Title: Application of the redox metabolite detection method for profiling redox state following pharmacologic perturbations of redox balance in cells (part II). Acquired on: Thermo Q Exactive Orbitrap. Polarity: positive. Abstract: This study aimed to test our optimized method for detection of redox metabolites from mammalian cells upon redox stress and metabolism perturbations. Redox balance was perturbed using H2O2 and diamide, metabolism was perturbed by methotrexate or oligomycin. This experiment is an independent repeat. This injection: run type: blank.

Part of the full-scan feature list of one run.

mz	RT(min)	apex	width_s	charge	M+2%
482.405	13.74	2.6e4	13	-	-
100.024	13.74	2.4e4	11	-	-
186.185	13.77	4.3e4	24	-	-
217.107	13.77	4.1e4	15	-	-
171.101	13.77	4.1e4	61	-	-
227.164	13.77	3.9e4	9	-	-
365.207	13.77	3.9e4	48	-	-
250.051	13.77	3.7e4	15	-	-
178.131	13.77	3.5e4	13	-	-
251.070	13.77	3.4e4	28	-	-
72.081	13.77	3.3e4	24	-	-
300.923	13.77	3.2e4	13	-	-
194.154	13.77	3.2e4	50	-	-
278.269	13.77	3.2e4	9	-	-
255.232	13.77	3.0e4	9	-	-
214.180	13.77	2.8e4	11	-	-
126.103	13.77	2.8e4	11	-	-
375.937	13.77	2.7e4	13	-	-
256.175	13.81	3.2e4	18	-	-
223.180	13.81	3.2e4	22	-	-
313.934	13.81	3.0e4	15	-	-
200.938	13.84	3.1e4	13	-	-
206.089	13.84	2.9e4	15	-	-
115.075	13.84	2.7e4	22	-	-
341.270	13.84	2.5e4	11	-	-
308.279	13.84	1.8e4	13	-	-
456.859	13.88	4.3e4	44	-	-
111.117	13.88	3.2e4	26	-	-
253.967	13.92	3.4e4	22	-	-
339.929	13.92	3.2e4	13	-	-
262.144	13.92	3.2e4	15	-	-
136.931	13.92	3.1e4	35	-	-
223.169	13.92	2.5e4	18	-	-
214.939	13.95	3.5e4	31	-	-
221.138	13.95	3.4e4	9	-	-
135.080	13.95	3.3e4	31	-	-
223.096	13.95	2.7e4	22	-	-
179.064	13.99	3.1e4	13	-	-
217.107	13.99	3.0e4	15	-	-
403.305	13.99	2.7e4	9	-	-
